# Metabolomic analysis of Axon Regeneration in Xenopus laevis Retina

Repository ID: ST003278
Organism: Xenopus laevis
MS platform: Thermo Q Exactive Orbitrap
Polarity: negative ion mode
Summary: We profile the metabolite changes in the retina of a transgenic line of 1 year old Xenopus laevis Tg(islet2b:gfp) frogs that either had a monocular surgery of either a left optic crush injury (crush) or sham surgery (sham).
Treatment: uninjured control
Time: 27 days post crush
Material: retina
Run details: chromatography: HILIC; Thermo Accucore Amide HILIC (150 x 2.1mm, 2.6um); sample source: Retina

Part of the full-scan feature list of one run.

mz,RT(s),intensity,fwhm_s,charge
146.965,124,8.6e4,3,-
68.994,124,8.5e4,9,-
209.834,124,7.4e4,3,-
170.870,124,7.2e4,4,-
235.926,124,7.2e4,4,-
138.005,124,7.1e4,4,-
314.113,124,6.9e4,4,-
300.097,124,6.9e4,3,1
206.013,124,6.8e4,4,-
146.938,124,6.7e4,4,-
105.959,124,6.6e4,4,-
185.865,124,6.5e4,4,-
158.846,124,6.3e4,4,-
277.131,124,6.3e4,4,-
216.877,124,6.3e4,4,-
180.813,124,6.0e4,4,-
142.896,124,6.0e4,8,-
249.100,124,5.8e4,4,1
224.803,124,5.8e4,4,-
336.078,124,5.4e4,4,1
441.682,124,5.3e4,3,-
258.047,124,5.3e4,3,-
180.878,124,5.2e4,4,-
263.115,124,5.1e4,4,-
228.994,124,4.9e4,4,-
439.685,124,4.5e4,4,-
180.812,124,4.5e4,4,-
194.988,124,4.5e4,18,-
189.931,124,4.4e4,4,-
166.833,124,4.2e4,3,-
264.136,124,4.1e4,4,-
231.932,124,4.0e4,4,-
245.753,124,3.8e4,4,-
118.004,124,3.8e4,4,-
236.081,124,3.8e4,4,-
220.814,124,3.7e4,4,-
172.867,124,3.6e4,3,-
252.014,124,3.5e4,9,-
222.080,124,3.4e4,8,-
219.091,124,3.4e4,4,-
182.896,124,3.3e4,5,-
236.096,124,3.3e4,8,-
190.004,124,3.1e4,4,-
226.802,124,3.0e4,4,-
121.943,124,3.0e4,3,-
182.988,124,3.0e4,4,-
163.839,124,2.8e4,3,-
321.103,124,2.8e4,9,-
325.185,124,2.6e4,4,-
437.688,124,2.6e4,6,-
144.894,124,2.6e4,4,-
135.075,124,2.6e4,4,-
182.810,124,2.6e4,3,-
124.983,124,2.5e4,4,-
141.867,124,2.3e4,5,-
121.003,124,2.2e4,4,-
309.959,124,2.2e4,3,-
318.088,124,2.2e4,4,-
159.878,124,2.2e4,5,-
144.893,124,2.1e4,7,-
145.050,124,2.1e4,4,-
311.169,124,2.0e4,8,-
131.035,124,1.9e4,4,-
133.991,124,1.9e4,7,-
108.935,124,1.9e4,9,-
256.822,124,1.8e4,10,-
204.791,124,1.8e4,4,-
115.003,124,1.8e4,4,-
287.152,124,1.8e4,4,-
121.912,124,1.7e4,4,-
126.880,124,1.7e4,6,-
143.864,124,1.6e4,5,-
233.808,124,1.6e4,7,-
129.055,124,1.6e4,7,-
265.148,124,1.6e4,4,-
152.925,124,1.6e4,6,-
131.034,124,1.5e4,5,-
212.885,124,1.5e4,3,-
118.930,124,1.5e4,9,-
138.019,124,1.4e4,6,-
238.932,124,1.4e4,7,-
252.109,124,1.4e4,5,-
161.875,124,1.4e4,5,-
98.906,124,1.4e4,10,-
89.023,124,1.3e4,12,-
144.056,124,1.3e4,6,-
405.205,124,1.3e4,8,-
225.897,124,1.2e4,15,-
88.003,124,1.2e4,10,-
210.884,124,1.2e4,4,-
175.980,124,1.1e4,10,-
165.902,124,1.1e4,8,-
273.827,124,1.1e4,6,-
117.020,124,1.1e4,12,-
199.887,124,1.1e4,8,-
238.093,124,1.1e4,9,-
293.176,124,1.0e4,9,-
275.824,124,1.0e4,17,-
245.895,124,1.0e4,3,-
237.765,124,1.0e4,9,-
87.706,124,9.0e3,4,-
126.904,124,8.5e3,12,-
136.861,125,2.0e5,8,-
82.971,125,2.0e5,13,-
391.190,125,1.9e5,7,1
157.870,125,1.5e5,7,-
107.993,125,1.2e5,5,-
232.109,125,9.5e4,4,-
246.125,125,7.3e4,4,1
82.953,125,6.9e4,4,-
305.964,125,6.5e4,4,1
231.071,125,3.8e4,4,-
102.956,125,3.7e4,5,-
218.817,125,3.3e4,5,-
117.018,125,3.2e4,12,-
316.948,125,3.1e4,3,-
594.323,125,2.7e4,14,1
408.179,125,2.0e4,4,-
196.947,125,2.0e4,10,-
433.236,125,1.9e4,4,-
253.827,125,1.9e4,8,-
179.902,125,1.8e4,8,-
104.953,125,1.7e4,10,-
209.061,125,1.7e4,10,-
264.935,125,1.7e4,10,-
126.921,125,1.7e4,4,-
179.840,125,1.6e4,8,-
368.084,125,1.6e4,4,-
181.837,125,1.5e4,7,-
339.200,125,1.5e4,4,-
144.923,125,1.4e4,10,-
144.977,125,1.4e4,4,-
75.007,125,1.3e4,4,-
518.075,125,1.2e4,8,-
432.097,125,1.2e4,4,-
179.841,125,1.2e4,9,-
84.008,125,1.2e4,4,-
188.933,125,1.1e4,5,-
78.918,125,1.1e4,12,-
248.887,125,1.1e4,6,-
154.923,125,1.0e4,5,-
87.707,125,9.1e3,4,-
419.221,125,8.9e3,9,-
167.931,125,8.9e3,8,-
231.810,125,8.3e3,7,-
228.799,125,8.3e3,4,-
281.126,125,8.3e3,12,-
215.868,125,8.3e3,6,-
486.069,126,1.0e4,10,-
189.858,128,2.2e5,4,-
159.869,128,7.7e4,4,-
248.961,128,7.2e4,5,-
211.065,128,5.5e4,6,-
138.005,128,5.0e4,5,-
197.813,128,4.7e4,8,-
84.950,128,4.4e4,7,-
383.158,128,4.3e4,6,-
418.081,128,4.1e4,10,1
105.959,128,4.0e4,7,-
250.112,128,3.8e4,10,1
254.012,128,3.6e4,4,-
287.078,128,3.5e4,6,-
346.187,128,3.4e4,6,-
206.789,128,2.0e4,7,-
834.509,128,1.8e4,6,1
261.144,128,1.8e4,6,-
177.844,128,1.8e4,8,-
218.099,128,1.8e4,8,-
233.112,128,1.7e4,6,-
199.823,128,1.6e4,4,-
169.833,128,1.5e4,10,-
105.018,128,1.5e4,12,-
165.019,128,1.4e4,8,-
203.844,128,1.3e4,10,-
124.923,128,1.3e4,9,-
140.985,128,1.3e4,12,-
222.811,128,1.3e4,7,-
237.088,128,1.2e4,5,-
423.208,128,1.2e4,8,-
224.077,128,1.2e4,9,-
164.102,128,1.1e4,10,-
259.050,128,1.0e4,6,-
210.071,128,9.7e3,9,-
245.947,128,9.6e3,12,-
80.916,128,9.5e3,12,-
789.399,128,8.4e3,23,-
100.904,128,8.3e3,6,-
87.714,128,8.1e3,10,-
162.982,130,1.1e5,32,-
168.989,130,5.7e4,40,-
209.004,130,8.9e3,16,-
82.953,132,1.2e5,7,-
68.994,132,7.4e4,30,-
172.084,132,6.4e4,7,-
102.956,132,3.0e4,6,-
94.924,132,1.3e4,9,-
87.712,132,8.5e3,7,-
82.953,136,4.9e4,4,-
138.005,137,1.8e4,6,-
197.802,138,1.3e4,10,-
